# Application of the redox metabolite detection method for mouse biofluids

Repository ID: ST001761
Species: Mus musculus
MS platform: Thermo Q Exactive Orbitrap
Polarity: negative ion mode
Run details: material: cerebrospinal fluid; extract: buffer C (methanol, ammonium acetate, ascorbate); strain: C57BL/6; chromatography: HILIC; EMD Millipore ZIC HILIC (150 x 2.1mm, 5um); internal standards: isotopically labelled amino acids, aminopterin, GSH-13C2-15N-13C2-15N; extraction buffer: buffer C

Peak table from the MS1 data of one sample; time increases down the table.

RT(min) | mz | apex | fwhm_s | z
16.40 | 134.973 | 2.2e4 | 69 | -
16.40 | 207.139 | 2.0e4 | 35 | -
16.40 | 316.883 | 1.8e4 | 5 | -
16.43 | 138.942 | 2.0e4 | 18 | -
16.43 | 360.889 | 1.9e4 | 10 | -
16.45 | 116.960 | 4.0e4 | 388 | -
16.45 | 112.040 | 2.6e4 | 63 | -
16.45 | 133.066 | 2.4e4 | 35 | -
16.45 | 252.944 | 2.1e4 | 9 | -
16.45 | 163.077 | 1.8e4 | 21 | -
16.45 | 196.936 | 1.8e4 | 14 | -
16.45 | 166.015 | 1.7e4 | 29 | -
16.48 | 235.121 | 3.7e4 | 24 | -
16.48 | 152.989 | 2.9e4 | 17 | -
16.48 | 145.087 | 2.3e4 | 53 | -
16.48 | 74.025 | 2.0e4 | 6 | -
16.48 | 166.044 | 2.0e4 | 41 | -
16.48 | 94.030 | 1.9e4 | 18 | -
16.48 | 140.035 | 1.8e4 | 20 | -
16.48 | 249.171 | 1.8e4 | 15 | -
16.48 | 125.036 | 1.7e4 | 8 | -
16.50 | 134.047 | 3.3e4 | 6 | -
16.50 | 165.997 | 2.2e4 | 53 | -
16.50 | 179.989 | 1.7e4 | 8 | -
16.53 | 238.889 | 3.1e4 | 14 | -
16.53 | 288.887 | 2.1e4 | 3 | -
16.53 | 128.997 | 1.9e4 | 30 | -
16.55 | 211.134 | 2.5e4 | 62 | -
16.55 | 188.955 | 2.2e4 | 20 | -
16.55 | 436.827 | 2.0e4 | 6 | -
16.55 | 166.051 | 1.8e4 | 11 | -
16.55 | 190.919 | 1.8e4 | 21 | -
16.55 | 97.030 | 1.7e4 | 15 | -
16.58 | 134.047 | 3.9e4 | 6 | -
16.58 | 234.945 | 2.6e4 | 6 | -
16.58 | 123.902 | 1.8e4 | 12 | -
16.58 | 130.051 | 1.8e4 | 21 | -
16.58 | 163.040 | 1.6e4 | 15 | -
16.60 | 350.870 | 2.3e4 | 6 | -
16.60 | 198.004 | 2.3e4 | 15 | -
16.63 | 400.868 | 2.1e4 | 11 | -
16.63 | 144.976 | 2.0e4 | 59 | -
16.63 | 315.886 | 1.9e4 | 16 | -
16.65 | 173.958 | 2.7e4 | 24 | -
16.65 | 223.076 | 2.2e4 | 5 | -
16.65 | 151.051 | 1.8e4 | 38 | -
16.65 | 96.960 | 1.7e4 | 20 | -
16.68 | 364.991 | 2.7e4 | 3 | -
16.68 | 396.961 | 2.3e4 | 8 | -
16.68 | 276.932 | 1.7e4 | 8 | -
16.70 | 332.063 | 2.2e4 | 8 | -
16.71 | 351.057 | 2.2e4 | 5 | -
16.71 | 113.036 | 2.1e4 | 57 | -
16.71 | 182.964 | 1.7e4 | 32 | -
16.71 | 297.883 | 1.6e4 | 9 | -
16.73 | 96.977 | 7.0e4 | 9 | -
16.73 | 213.143 | 1.9e4 | 21 | -
16.76 | 267.233 | 2.2e4 | 6 | -
16.76 | 227.129 | 1.9e4 | 6 | -
16.76 | 158.976 | 1.8e4 | 39 | -
16.76 | 188.954 | 1.7e4 | 6 | -
16.76 | 207.139 | 1.7e4 | 11 | -
16.78 | 134.047 | 3.0e4 | 8 | -
16.78 | 125.036 | 2.1e4 | 24 | -
16.78 | 187.061 | 2.0e4 | 27 | -
16.78 | 316.883 | 1.9e4 | 6 | -
16.78 | 97.030 | 1.6e4 | 23 | -
16.81 | 351.057 | 7.9e4 | 3 | -
16.81 | 123.009 | 2.3e4 | 122 | -
16.81 | 295.885 | 2.0e4 | 5 | -
16.81 | 141.056 | 1.9e4 | 72 | -
16.86 | 125.097 | 2.4e4 | 30 | -
16.86 | 344.853 | 1.9e4 | 9 | -
16.86 | 190.919 | 1.7e4 | 59 | -
16.88 | 134.047 | 2.9e4 | 6 | -
16.88 | 112.004 | 2.5e4 | 6 | -
16.88 | 239.140 | 2.1e4 | 8 | -
16.88 | 268.925 | 1.9e4 | 9 | -
16.93 | 166.066 | 2.4e4 | 14 | -
16.93 | 223.134 | 2.4e4 | 23 | -
16.93 | 143.035 | 2.0e4 | 14 | -
16.93 | 201.077 | 1.9e4 | 8 | -
16.93 | 139.077 | 1.7e4 | 48 | -
16.96 | 96.977 | 6.4e4 | 9 | -
16.96 | 392.864 | 2.6e4 | 54 | -
16.96 | 196.936 | 2.0e4 | 24 | -
17.00 | 351.057 | 3.6e4 | 3 | -
17.01 | 167.038 | 2.7e4 | 74 | -
17.01 | 96.985 | 2.3e4 | 33 | -
17.01 | 332.063 | 2.1e4 | 6 | -
17.01 | 135.945 | 1.9e4 | 6 | -
17.01 | 119.035 | 1.8e4 | 9 | -
17.03 | 288.895 | 2.4e4 | 22 | -
17.03 | 234.933 | 2.0e4 | 11 | -
17.03 | 223.076 | 1.9e4 | 11 | -
17.03 | 163.113 | 1.7e4 | 9 | -
17.05 | 329.925 | 3.6e4 | 86 | -
17.06 | 407.902 | 2.2e4 | 15 | -
17.06 | 96.960 | 1.9e4 | 38 | -
17.06 | 142.981 | 1.7e4 | 51 | -
17.06 | 296.883 | 1.7e4 | 5 | -
17.08 | 149.061 | 2.2e4 | 33 | -
17.11 | 220.936 | 2.9e4 | 11 | -
17.11 | 277.145 | 2.1e4 | 6 | -
17.11 | 188.954 | 2.0e4 | 23 | -
17.11 | 113.036 | 2.0e4 | 21 | -
17.11 | 197.155 | 1.9e4 | 6 | -
17.13 | 96.009 | 2.5e4 | 69 | -
17.13 | 174.954 | 1.7e4 | 38 | -
17.16 | 251.947 | 3.1e4 | 33 | -
17.16 | 362.855 | 1.6e4 | 20 | -
17.21 | 351.057 | 5.3e4 | 6 | -
17.21 | 199.134 | 2.2e4 | 35 | -
17.21 | 128.997 | 2.1e4 | 39 | -
17.21 | 166.051 | 1.9e4 | 12 | -
17.21 | 173.118 | 1.7e4 | 20 | -
17.23 | 201.113 | 2.1e4 | 39 | -
17.23 | 94.030 | 2.1e4 | 45 | -
17.23 | 295.885 | 1.8e4 | 3 | -
17.23 | 213.143 | 1.8e4 | 48 | -
17.26 | 134.047 | 3.4e4 | 23 | -
17.26 | 93.019 | 3.2e4 | 32 | -
17.26 | 153.031 | 2.3e4 | 24 | -
17.26 | 211.134 | 1.9e4 | 26 | -
17.26 | 125.097 | 1.8e4 | 8 | -
17.30 | 351.057 | 6.9e4 | 4 | -
17.31 | 198.005 | 2.0e4 | 27 | -
17.31 | 74.025 | 1.7e4 | 9 | -
17.33 | 239.140 | 1.8e4 | 7 | -
17.33 | 332.063 | 2.8e4 | 6 | -
17.33 | 127.040 | 2.5e4 | 51 | -
17.33 | 151.051 | 2.3e4 | 17 | -
17.33 | 227.071 | 2.1e4 | 6 | -
17.33 | 127.015 | 1.7e4 | 23 | -
17.33 | 163.025 | 1.6e4 | 8 | -
17.36 | 96.978 | 5.5e4 | 14 | -
17.38 | 111.028 | 1.7e4 | 20 | -
17.38 | 262.153 | 1.7e4 | 5 | -
17.38 | 212.075 | 1.6e4 | 21 | -
17.41 | 93.019 | 3.9e4 | 15 | -
17.43 | 351.057 | 4.8e4 | 3 | -
17.43 | 173.118 | 2.0e4 | 17 | -
17.43 | 201.113 | 2.0e4 | 27 | -
17.46 | 135.045 | 6.0e4 | 178 | -
17.46 | 169.087 | 3.9e4 | 50 | -
17.46 | 130.051 | 2.2e4 | 57 | -
17.46 | 112.988 | 2.1e4 | 26 | -
17.46 | 153.092 | 2.1e4 | 18 | -
17.46 | 119.035 | 1.7e4 | 17 | -
17.48 | 194.082 | 3.1e4 | 20 | -
17.48 | 163.113 | 1.7e4 | 21 | -
17.51 | 220.147 | 4.3e4 | 6 | -
17.51 | 123.045 | 1.7e4 | 24 | -
17.53 | 138.020 | 1.2e5 | 109 | -
17.53 | 220.936 | 2.5e4 | 21 | -
17.56 | 123.056 | 3.1e4 | 30 | -
17.56 | 92.025 | 2.9e4 | 80 | -
17.56 | 105.056 | 2.5e4 | 26 | -
17.56 | 394.851 | 2.1e4 | 10 | -
17.56 | 127.051 | 2.0e4 | 9 | -
17.58 | 330.922 | 2.7e4 | 8 | -
17.58 | 295.885 | 1.8e4 | 9 | -
17.61 | 149.010 | 2.9e4 | 42 | -
17.61 | 239.140 | 2.1e4 | 5 | -
17.61 | 152.989 | 2.1e4 | 24 | -
17.61 | 198.005 | 2.0e4 | 12 | -
17.61 | 364.991 | 1.8e4 | 3 | -
17.61 | 173.009 | 1.7e4 | 26 | -
17.61 | 370.894 | 1.7e4 | 7 | -
17.63 | 351.057 | 7.6e4 | 3 | -
17.63 | 332.062 | 3.5e4 | 4 | -
17.63 | 306.985 | 2.5e4 | 6 | -
17.64 | 183.139 | 1.7e4 | 17 | -
17.66 | 160.910 | 4.3e4 | 24 | -
17.66 | 199.098 | 3.0e4 | 39 | -
17.66 | 296.883 | 2.0e4 | 9 | -
17.66 | 157.909 | 1.9e4 | 17 | -
17.66 | 221.118 | 1.9e4 | 27 | -
17.66 | 151.051 | 1.9e4 | 32 | -
17.69 | 134.047 | 3.4e4 | 6 | -
17.69 | 125.036 | 1.7e4 | 27 | -
17.69 | 96.985 | 1.7e4 | 29 | -
17.71 | 354.879 | 6.2e4 | 169 | -
17.71 | 96.977 | 6.0e4 | 6 | -
17.71 | 93.019 | 3.8e4 | 36 | -
17.71 | 168.961 | 3.1e4 | 56 | -
17.71 | 223.134 | 2.4e4 | 14 | -
17.71 | 199.134 | 2.1e4 | 15 | -
17.71 | 130.087 | 1.7e4 | 29 | -
17.74 | 158.909 | 3.3e4 | 36 | -
17.74 | 221.182 | 2.6e4 | 6 | -
17.74 | 234.886 | 1.9e4 | 9 | -
17.74 | 188.955 | 1.7e4 | 11 | -
17.74 | 482.825 | 1.7e4 | 9 | -
17.74 | 152.044 | 1.7e4 | 33 | -
17.76 | 306.985 | 4.7e4 | 3 | -
17.76 | 364.991 | 1.7e4 | 5 | -
17.76 | 125.024 | 2.2e4 | 84 | -
17.81 | 134.047 | 2.6e4 | 9 | -
17.81 | 141.056 | 1.8e4 | 14 | -
